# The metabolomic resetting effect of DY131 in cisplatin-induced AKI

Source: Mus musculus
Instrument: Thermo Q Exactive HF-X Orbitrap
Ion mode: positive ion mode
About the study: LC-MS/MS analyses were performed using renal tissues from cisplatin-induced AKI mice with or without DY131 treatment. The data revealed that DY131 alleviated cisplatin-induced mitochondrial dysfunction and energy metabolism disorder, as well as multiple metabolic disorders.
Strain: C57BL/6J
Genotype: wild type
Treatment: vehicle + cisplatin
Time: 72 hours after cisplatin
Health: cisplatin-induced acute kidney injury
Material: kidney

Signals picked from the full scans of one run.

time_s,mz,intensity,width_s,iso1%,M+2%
395,147.1,5.8e7,6,5,1
395,130.0,3.3e7,6,8,-
395,84.0,6.4e6,6,4,-
395,169.1,5.8e6,6,-,-
395,171.1,3.4e6,6,7,-
395,316.2,3.3e6,8,16,-
395,318.2,2.6e6,4,15,-
395,191.0,7.7e5,6,-,-
395,255.1,4.5e5,8,-,-
396,214.1,1.9e6,10,11,-
396,185.0,1.4e6,6,-,-
396,244.1,1.1e6,4,-,-
396,101.1,1.1e6,6,-,-
396,261.1,1.0e6,4,-,-
396,283.1,9.2e5,5,-,-
397,299.1,5.7e5,5,-,-
398,146.1,2.1e7,4,-,-
398,228.1,1.0e6,12,-,-
398,358.2,6.0e5,4,-,-
398,199.0,5.7e5,5,13,-
399,360.2,4.0e6,5,18,-
399,106.0,6.4e5,7,5,-
400,176.1,5.0e6,5,-,-
402,175.1,3.8e6,4,-,-
402,133.1,1.4e6,7,-,-
402,302.2,9.9e5,5,-,-
403,304.2,9.5e7,4,15,2
403,170.1,1.7e6,6,-,-
404,160.1,1.4e8,5,8,-
406,772.3,1.4e6,4,-,-
407,258.1,3.3e8,5,9,1
407,515.2,2.4e7,5,19,-
407,104.1,1.1e7,5,5,-
407,184.1,4.3e6,5,-,-
407,125.0,1.1e6,5,-,-
407,794.3,7.3e5,5,-,-
407,99.0,4.6e5,5,-,-
408,226.1,7.2e6,5,6,-
408,537.2,2.7e6,5,-,-
408,276.1,1.6e6,3,19,-
408,257.0,6.4e5,4,-,-
408,483.2,5.3e5,5,-,-
409,280.1,1.2e7,5,7,-
409,296.1,2.6e6,5,-,-
409,204.1,9.8e5,3,-,-
409,336.1,9.3e5,4,-,-
409,221.0,8.3e5,4,-,-
409,186.1,7.1e5,4,-,-
409,346.2,5.3e5,4,-,-
410,288.1,2.5e6,5,15,22
410,189.1,2.0e6,4,-,-
410,195.1,7.2e5,4,-,-
411,147.1,3.7e6,7,-,-
411,302.2,3.0e6,4,-,-
412,244.1,9.0e5,4,-,-
413,248.1,6.0e6,4,-,-
413,270.1,9.6e5,4,-,-
413,332.2,7.9e6,5,16,-
413,176.1,1.1e6,5,-,-
413,132.1,9.7e5,8,-,-
413,159.1,6.2e5,5,-,-
413,255.1,4.7e5,5,-,-
414,216.1,1.9e7,4,5,1
414,238.0,1.5e6,5,5,-
414,198.1,8.2e5,4,7,-
414,431.1,7.3e5,4,-,-
414,111.1,4.8e5,10,-,-
416,326.1,7.1e5,4,-,-
416,348.1,5.9e5,5,16,-
417,290.2,1.5e8,5,15,2
419,148.1,1.4e8,4,5,1
419,130.0,2.6e7,4,5,-
419,84.0,1.5e7,4,3,-
419,102.1,6.8e6,4,3,-
419,171.1,2.5e6,4,6,-
419,154.1,1.0e6,4,-,-
420,786.2,8.7e5,4,25,-
420,259.1,6.2e5,5,-,-
421,170.1,3.7e6,35,-,-
421,332.2,3.7e6,4,17,-
421,378.2,5.5e5,4,-,-
422,276.1,5.9e7,4,13,2
422,175.1,1.8e6,5,-,-
422,262.1,1.6e6,4,-,-
423,304.2,5.0e6,4,16,-
424,174.1,1.2e6,5,-,-
424,252.1,9.3e5,11,9,-
424,334.2,7.2e7,6,-,-
424,336.2,1.6e6,3,11,-
424,202.1,4.2e5,4,-,-
425,334.2,6.1e7,5,-,-
426,176.1,2.6e6,4,7,5
427,156.1,8.8e6,31,-,-
427,134.0,2.0e6,6,-,-
427,247.1,6.2e5,6,-,-
428,136.1,2.6e6,23,-,-
429,242.1,1.1e7,4,7,-
429,219.1,1.2e6,5,-,-
429,384.1,7.1e5,4,14,-
429,124.1,5.9e5,34,-,-
